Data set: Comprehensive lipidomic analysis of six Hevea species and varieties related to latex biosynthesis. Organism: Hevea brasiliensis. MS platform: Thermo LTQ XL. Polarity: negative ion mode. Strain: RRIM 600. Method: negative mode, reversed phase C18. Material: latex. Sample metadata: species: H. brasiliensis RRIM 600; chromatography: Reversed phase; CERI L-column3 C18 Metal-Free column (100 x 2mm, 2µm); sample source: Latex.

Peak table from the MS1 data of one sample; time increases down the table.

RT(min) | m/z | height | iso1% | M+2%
1.78 | 1146.0 | 2.3e3 | - | -
1.80 | 1262.7 | 2.5e3 | - | -
1.81 | 1190.6 | 2.3e3 | - | -
1.89 | 544.1 | 2.5e3 | - | -
1.90 | 214.9 | 2.8e3 | - | -
1.96 | 233.2 | 6.3e3 | - | -
2.02 | 249.1 | 1.4e4 | 18 | -
2.09 | 502.1 | 2.7e3 | - | -
2.10 | 214.9 | 1.7e3 | - | -
2.25 | 880.4 | 2.3e3 | - | -
2.26 | 210.9 | 2.8e3 | - | -
2.30 | 233.2 | 5.8e3 | - | -
2.33 | 544.1 | 3.7e3 | - | -
2.44 | 425.1 | 6.5e3 | - | -
2.48 | 501.1 | 1.2e4 | 32 | -
2.48 | 1146.0 | 2.6e3 | - | -
2.51 | 214.9 | 2.6e3 | - | -
2.51 | 219.8 | 2.1e3 | - | -
2.65 | 250.1 | 2.5e3 | - | -
2.67 | 1190.6 | 1.9e3 | - | -
2.69 | 1262.7 | 2.6e3 | - | -
2.70 | 233.1 | 5.9e3 | - | -
2.70 | 250.1 | 2.2e3 | - | -
2.73 | 642.1 | 3.7e3 | - | -
2.78 | 641.1 | 1.2e4 | - | -
2.85 | 233.2 | 7.3e3 | - | -
2.85 | 529.2 | 5.0e3 | - | -
2.85 | 519.1 | 3.4e3 | - | -
2.88 | 249.1 | 1.6e4 | - | -
2.89 | 1106.1 | 3.5e3 | - | -
2.89 | 538.1 | 3.2e3 | - | -
2.91 | 250.1 | 1.9e3 | - | -
2.93 | 425.1 | 2.1e3 | - | -
3.04 | 237.6 | 1.4e3 | - | -
3.05 | 250.1 | 2.1e3 | - | -
3.06 | 502.1 | 2.5e3 | - | -
3.08 | 1262.7 | 2.1e3 | - | -
3.17 | 209.7 | 1.5e3 | - | -
3.20 | 233.2 | 6.0e3 | - | -
3.20 | 1146.0 | 2.9e3 | - | -
3.27 | 1122.3 | 3.3e3 | - | -
3.35 | 250.2 | 2.0e3 | - | -
3.44 | 233.2 | 6.0e3 | - | -
3.44 | 642.1 | 3.9e3 | - | -
3.44 | 210.9 | 2.4e3 | - | -
3.47 | 1163.1 | 2.1e3 | - | -
3.58 | 250.2 | 2.9e3 | - | -
3.69 | 1129.3 | 7.0e3 | - | -
3.75 | 543.1 | 8.5e3 | - | -
3.75 | 1262.7 | 2.9e3 | - | -
3.79 | 210.9 | 2.9e3 | - | -
3.81 | 387.0 | 2.4e3 | - | -
3.81 | 880.4 | 2.3e3 | - | -
3.84 | 544.1 | 2.2e3 | - | -
4.01 | 425.1 | 3.4e3 | - | -
4.14 | 1262.7 | 2.7e3 | - | -
4.16 | 249.1 | 1.6e4 | - | -
4.17 | 502.1 | 2.7e3 | - | -
4.18 | 210.9 | 3.0e3 | - | -
4.35 | 1146.0 | 2.2e3 | - | -
4.36 | 233.1 | 7.1e3 | - | -
4.37 | 249.1 | 1.5e4 | - | -
4.37 | 543.1 | 7.8e3 | - | -
4.37 | 387.0 | 2.0e3 | - | -
4.46 | 1190.6 | 1.8e3 | - | -
4.71 | 543.1 | 9.1e3 | 30 | -
4.74 | 880.4 | 2.3e3 | - | -
4.76 | 1146.0 | 2.8e3 | - | -
4.76 | 643.1 | 2.5e3 | - | -
4.77 | 425.1 | 3.4e3 | - | -
4.79 | 642.1 | 4.2e3 | - | -
5.01 | 502.1 | 3.6e3 | - | -
5.13 | 249.1 | 1.5e4 | - | -
5.13 | 387.0 | 2.4e3 | - | -
5.14 | 425.1 | 2.8e3 | - | -
5.17 | 210.9 | 3.6e3 | - | -
5.19 | 1262.7 | 2.3e3 | - | -
5.20 | 641.1 | 1.3e4 | - | -
5.27 | 1122.3 | 3.5e3 | - | -
5.29 | 880.4 | 2.1e3 | - | -
5.29 | 228.4 | 1.6e3 | - | -
5.46 | 249.1 | 1.4e4 | - | -
5.47 | 1146.0 | 3.1e3 | - | -
5.56 | 641.1 | 1.1e4 | - | -
5.56 | 543.1 | 8.0e3 | - | -
5.57 | 249.1 | 1.5e4 | - | -
5.60 | 210.9 | 3.0e3 | - | -
5.67 | 643.1 | 2.2e3 | - | -
5.75 | 641.1 | 1.1e4 | - | -
5.77 | 1106.1 | 3.5e3 | - | -
5.83 | 1262.7 | 2.2e3 | - | -
5.84 | 250.1 | 3.3e3 | - | -
5.89 | 502.1 | 2.8e3 | - | -
5.89 | 544.1 | 2.1e3 | - | -
5.94 | 249.1 | 1.5e4 | - | -
5.95 | 1129.3 | 7.4e3 | - | -
5.96 | 233.2 | 7.9e3 | - | -
5.97 | 1262.7 | 2.0e3 | - | -
6.04 | 1146.0 | 2.4e3 | - | -
6.13 | 249.1 | 1.6e4 | - | -
